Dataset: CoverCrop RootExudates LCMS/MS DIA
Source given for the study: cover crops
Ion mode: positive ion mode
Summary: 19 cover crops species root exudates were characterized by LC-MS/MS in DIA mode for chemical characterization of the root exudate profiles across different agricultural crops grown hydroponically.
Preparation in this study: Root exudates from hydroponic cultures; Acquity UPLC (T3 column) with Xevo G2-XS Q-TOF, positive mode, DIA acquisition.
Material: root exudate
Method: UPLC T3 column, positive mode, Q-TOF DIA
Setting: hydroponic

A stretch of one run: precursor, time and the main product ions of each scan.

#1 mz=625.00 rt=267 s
strong (>30%): 301.0711 463.1237
medium (5-30%): 112.1123 123.0812 258.0533 279.1210 286.0478 302.0747 320.2224 421.2418 435.2216 449.3091 451.2511 464.1273

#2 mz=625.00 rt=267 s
strong (>30%): 301.0711 463.1237
medium (5-30%): 112.1123 123.0815 184.0739 258.0525 279.1204 286.0480 302.0747 421.2415 435.2207 464.1280 609.1821
weak (<5%): 320.2219

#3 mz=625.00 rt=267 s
strong (>30%): 301.0710 463.1241
medium (5-30%): 112.1125 123.0816 258.0529 279.1204 286.0476 302.0749 421.2418 464.1275 609.1814
weak (<5%): 121.0956 184.0737 435.2212

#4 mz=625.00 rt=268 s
strong (>30%): 301.0709 463.1237
medium (5-30%): 112.1123 115.0552 121.0946 123.0815 128.0631 258.0528 279.1203 286.0475 302.0742 421.2406 464.1268 609.1823

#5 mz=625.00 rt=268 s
strong (>30%): 112.1123 301.0712 463.1243
medium (5-30%): 109.0671 115.0547 123.0817 128.0625 135.0818 177.0963 273.1676 286.0480 302.0748 421.2417 464.1274

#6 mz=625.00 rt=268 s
strong (>30%): 112.1123 123.0816 301.0713 463.1243
medium (5-30%): 91.0545 109.0660 115.0546 121.0950 128.0625 135.0812 149.0968 177.0947 273.1678 421.2421

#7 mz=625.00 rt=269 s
strong (>30%): 112.1124 123.0815 273.1678 301.0714
medium (5-30%): 91.0547 109.0666 121.0952 128.0634 135.0822 149.0975 177.0946 292.1917 421.2423 613.3389

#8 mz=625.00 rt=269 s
strong (>30%): 112.1123 123.0815 273.1677 613.3401
medium (5-30%): 91.0542 109.0661 115.0552 128.0631 135.0817 149.0974 177.0952 242.1536 292.1914 421.2419

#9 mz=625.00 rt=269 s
strong (>30%): 112.1124 273.1678 613.3409
medium (5-30%): 91.0546 115.0546 121.0936 123.0816 128.0630 135.0812 177.0973 241.0865 242.1544 421.2416 614.3439

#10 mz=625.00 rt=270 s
strong (>30%): 112.1125 613.3403
medium (5-30%): 91.0546 109.0673 115.0546 123.0813 128.0632 135.0819 241.0875 242.1537 248.2012 273.1677 421.2407 614.3442

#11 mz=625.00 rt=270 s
strong (>30%): 613.3406
medium (5-30%): 112.1122 115.0548 123.0817 128.0624 135.0813 177.0953 241.0872 242.1545 273.1679 421.2411 435.2200 614.3441 615.3458

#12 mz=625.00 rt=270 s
strong (>30%): 613.3405
medium (5-30%): 91.0545 112.1125 115.0547 120.0812 123.0816 128.0627 135.0819 177.0958 242.1542 273.1676 421.2414 614.3448 615.3462

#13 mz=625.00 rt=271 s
strong (>30%): 613.3403
medium (5-30%): 91.0548 112.1123 115.0548 120.0812 123.0820 128.0628 135.0817 136.0781 177.0954 273.1673 421.2408 614.3441 615.3449

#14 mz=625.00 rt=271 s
strong (>30%): 613.3404
medium (5-30%): 91.0546 112.1122 115.0545 120.0812 123.0819 128.0631 133.0894 135.0816 177.0964 273.1673 421.2409 614.3436 615.3472

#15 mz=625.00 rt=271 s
strong (>30%): 613.3403
medium (5-30%): 112.1123 115.0549 120.0812 123.0821 135.0819 273.1679 614.3436 615.3456
weak (<5%): 128.0632 136.0774 177.0967 251.1011 421.2411

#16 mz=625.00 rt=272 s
strong (>30%): 613.3404
medium (5-30%): 112.1122 123.0822 273.1674 614.3439 615.3455
weak (<5%): 91.0545 115.0543 120.0808 133.0885 135.0805 136.0773 177.0959 251.1026

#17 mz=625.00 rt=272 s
strong (>30%): 613.3406
medium (5-30%): 112.1122 273.1677 614.3445 615.3456
weak (<5%): 120.0808 123.0825 133.0876 135.0812 136.0771 177.1007 251.1026 591.3579 613.5911

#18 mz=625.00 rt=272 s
strong (>30%): 613.3408
medium (5-30%): 112.1125 123.0827 273.1678 614.3443 615.3456
weak (<5%): 115.0547 120.0813 133.0882 135.0816 136.0769 177.0957 591.3588 613.5912

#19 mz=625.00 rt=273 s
strong (>30%): 613.3408
medium (5-30%): 112.1123 120.0813 123.0824 135.0816 273.1674 614.3444 615.3451
weak (<5%): 91.0544 115.0547 133.0882 136.0772 177.0965 251.1037

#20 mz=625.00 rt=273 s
strong (>30%): 613.3406
medium (5-30%): 91.0545 109.0675 112.1125 115.0544 120.0811 121.0951 123.0821 135.0815 177.0956 273.1675 435.1597 614.3443 615.3466

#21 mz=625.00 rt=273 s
strong (>30%): 112.1124 135.0813 613.3408
medium (5-30%): 91.0544 115.0547 120.0810 123.0814 177.0961 251.1037 256.1103 273.1680 324.0908 435.1595 614.3445

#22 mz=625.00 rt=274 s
strong (>30%): 112.1123 120.0811 123.0816 135.0812 613.3398
medium (5-30%): 91.0543 115.0550 128.0634 177.0961 251.1031 256.1102 273.1678 435.1594 470.2306

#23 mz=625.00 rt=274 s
strong (>30%): 112.1124 120.0809 123.0815 135.0815 251.1032 273.1671
medium (5-30%): 91.0546 115.0544 128.0634 220.1341 221.0923 256.1101 449.3081 470.2295

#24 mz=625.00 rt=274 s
strong (>30%): 112.1122 120.0807 123.0815 135.0813 220.1333 251.1035 273.1675 470.2287
medium (5-30%): 91.0545 115.0545 146.0611 221.0933 256.1102 449.3083

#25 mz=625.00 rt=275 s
strong (>30%): 112.1126 120.0811 123.0816 135.0817 220.1335 221.0927 251.1036 273.1674 449.3090 470.2302
medium (5-30%): 115.0548 146.0610 177.0964 446.2307

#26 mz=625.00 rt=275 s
strong (>30%): 112.1124 120.0810 123.0817 221.0930 251.1039 446.2300 449.3087 470.2291
medium (5-30%): 115.0547 135.0810 146.0613 177.0970 256.1104 273.1677

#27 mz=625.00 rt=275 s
strong (>30%): 112.1124 120.0810 123.0821 221.0928 446.2297
medium (5-30%): 91.0548 115.0550 135.0815 163.1200 177.0971 210.0928 256.1105 348.1818 449.3091

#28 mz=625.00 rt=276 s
strong (>30%): 112.1124 120.0814 123.0820 135.0823 221.0922 256.1098 348.1822 446.2298
medium (5-30%): 91.0545 109.0671 115.0543 128.0634 163.1196 177.0964

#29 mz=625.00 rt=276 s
strong (>30%): 112.1123 120.0813 123.0826 135.0811 221.0916 256.1097 348.1807
medium (5-30%): 91.0545 115.0546 121.0928 128.0636 177.0949 446.2318 465.2670

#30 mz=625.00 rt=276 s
strong (>30%): 112.1123 123.0825 135.0814 256.1096 348.1823 465.2658
medium (5-30%): 91.0545 115.0551 120.0806 128.0633 177.0949 241.0867 289.0913 507.1812

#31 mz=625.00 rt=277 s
strong (>30%): 112.1123 123.0827 135.0812 241.0869 256.1102 289.0909 348.1816 361.1113 378.1378 465.2665 507.1801
medium (5-30%): 115.0543 128.0634 177.0946

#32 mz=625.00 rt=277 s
strong (>30%): 112.1124 123.0838 135.0812 241.0869 256.1099 257.0638 289.0899 348.1820 361.1111 378.1372 465.2672 495.2774 507.1801
medium (5-30%): 115.0551

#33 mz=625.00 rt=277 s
strong (>30%): 112.1124 123.0831 135.0812 241.0867 256.1098 257.0637 289.0902 361.1105 378.1375 465.2681 479.2471 507.1802
medium (5-30%): 348.1818 495.2775

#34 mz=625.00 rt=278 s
strong (>30%): 112.1125 123.0835 135.0810 241.0863 256.1098 289.0902 361.1110 378.1374 465.2672 479.2461 507.1801
medium (5-30%): 115.0547 257.0634 495.2779

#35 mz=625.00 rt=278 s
strong (>30%): 112.1122 123.0828 128.0629 135.0815 256.1103 289.0900 331.0815 378.1374 479.2463 507.1812
medium (5-30%): 115.0545 241.0871 361.1105 465.2662

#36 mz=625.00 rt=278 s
strong (>30%): 112.1122 123.0825 128.0631 331.0812 465.2662 479.2465
medium (5-30%): 91.0544 115.0547 121.0290 135.0816 177.0947 189.0902 256.1100 493.1348

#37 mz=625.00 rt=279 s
strong (>30%): 112.1124 123.0817 128.0629 331.0819 465.2670
medium (5-30%): 91.0544 115.0547 121.0291 135.0815 171.0814 177.0946 189.0912 479.2473 493.1342

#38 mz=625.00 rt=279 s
strong (>30%): 112.1124 123.0815 128.0624 331.0822 465.2670
medium (5-30%): 91.0543 115.0546 121.0286 135.0824 161.0968 171.0808 177.0968 189.0913 493.1352

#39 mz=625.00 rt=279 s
strong (>30%): 112.1123 123.0815 128.0625 465.2669
medium (5-30%): 91.0547 105.0701 115.0550 120.0813 121.0287 133.0938 135.0818 189.0906 331.0822 350.2323

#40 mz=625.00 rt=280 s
strong (>30%): 112.1124 123.0814 465.2671
medium (5-30%): 91.0544 105.0699 109.0673 115.0545 120.0812 128.0628 135.0819 177.0952 189.0911 323.1489 350.2331

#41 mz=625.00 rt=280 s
strong (>30%): 112.1125 123.0814 465.2675
medium (5-30%): 91.0544 105.0700 109.0665 115.0544 120.0810 128.0634 135.0815 177.0942 293.1372 322.2375 323.1481

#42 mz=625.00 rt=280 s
strong (>30%): 112.1123 123.0811 465.2665
medium (5-30%): 91.0544 105.0700 109.0658 115.0547 120.0812 128.0633 133.0894 135.0815 322.2378 323.1473 490.2586

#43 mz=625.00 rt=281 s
strong (>30%): 112.1123 120.0814 123.0812 133.0898 465.2666
medium (5-30%): 91.0546 109.0660 115.0549 172.1129 177.1044 251.1033 322.2372 323.1480 490.2560

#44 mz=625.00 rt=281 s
strong (>30%): 112.1122 120.0812 123.0816 251.1028 465.2660 490.2556
medium (5-30%): 91.0542 109.0653 133.0902 177.0973 226.1576 322.2370 323.1467 479.2475

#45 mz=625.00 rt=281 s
strong (>30%): 112.1123 120.0811 123.0812 226.1585 251.1031 465.2662 490.2548
medium (5-30%): 109.0658 115.0547 177.0999 214.1232 322.2379 323.1470 479.2485

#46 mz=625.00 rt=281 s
strong (>30%): 112.1122 120.0809 123.0812 226.1591 251.1034 465.2670 490.2555
medium (5-30%): 91.0542 109.0659 146.0602 177.0985 214.1234 338.2327 479.2480

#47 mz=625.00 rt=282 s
strong (>30%): 112.1124 120.0809 123.0822 226.1588 251.1031 465.2672 490.2562
medium (5-30%): 91.0544 109.0658 115.0545 146.0608 177.0979 214.1231 479.2461

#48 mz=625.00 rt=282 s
strong (>30%): 112.1121 120.0809 123.0814 146.0605 177.0988 226.1590 251.1031 255.0665 465.2673 490.2553
medium (5-30%): 91.0544 121.0967 214.1229 227.1628

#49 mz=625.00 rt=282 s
strong (>30%): 112.1125 120.0811 123.0814 146.0609 226.1595 251.1036 255.0658 465.2680 490.2558
medium (5-30%): 91.0544 177.0985 214.1234 240.1597 491.2591

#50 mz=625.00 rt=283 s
strong (>30%): 112.1125 120.0810 146.0606 226.1593 251.1030 255.0655 490.2553
medium (5-30%): 91.0545 123.0814 177.0994 214.1231 240.1594 465.2674 491.2583

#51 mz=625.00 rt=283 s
strong (>30%): 112.1123 120.0810 226.1593 251.1031 255.0656 490.2548
medium (5-30%): 123.0817 137.0237 146.0607 177.0988 214.1235 240.1597 256.0697 491.2576

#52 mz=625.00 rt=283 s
strong (>30%): 112.1125 120.0812 226.1594 251.1033 255.0657 490.2554
medium (5-30%): 123.0816 137.0239 146.0605 177.0993 214.1236 240.1593 256.0694 491.2586

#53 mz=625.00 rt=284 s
strong (>30%): 112.1124 226.1594 255.0658
medium (5-30%): 120.0809 123.0813 137.0235 145.0288 177.0980 214.1236 227.1633 251.1033 256.0694 296.2018 490.2551

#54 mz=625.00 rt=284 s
strong (>30%): 226.1594 255.0657
medium (5-30%): 112.1125 120.0813 123.0813 137.0237 145.0287 199.1002 214.1232 227.1628 251.1033 256.0693 296.2012 490.2560

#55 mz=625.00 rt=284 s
strong (>30%): 226.1593 255.0655
medium (5-30%): 112.1122 120.0811 123.0817 137.0236 145.0290 177.0969 199.1000 200.0714 214.1232 227.1626 256.0689 296.2012

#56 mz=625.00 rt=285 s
strong (>30%): 112.1125 226.1595 255.0659
medium (5-30%): 91.0545 120.0811 123.0816 128.0630 137.0237 145.0293 200.0714 214.1236 227.1630 256.0691 296.2013

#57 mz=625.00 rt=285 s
strong (>30%): 112.1124 226.1595 255.0658
medium (5-30%): 91.0545 115.0547 120.0810 123.0815 137.0239 177.0953 184.0743 200.0713 214.1236 227.1627 256.0696

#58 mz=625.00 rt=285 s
strong (>30%): 112.1125 123.0818 200.0711 226.1594 255.0659
medium (5-30%): 91.0545 115.0545 120.0812 128.0632 135.0816 147.0889 177.0971 184.0741 227.1627

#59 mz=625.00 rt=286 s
strong (>30%): 112.1124 120.0811 123.0818 200.0715 226.1592 255.0663
medium (5-30%): 91.0547 115.0548 128.0636 147.0915 177.0972 184.0741 396.2292 509.2946

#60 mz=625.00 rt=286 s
strong (>30%): 112.1122 120.0811 123.0817 226.1587
medium (5-30%): 91.0543 109.0665 115.0547 128.0632 147.0891 177.0965 200.0718 255.0652 396.2286 509.2929
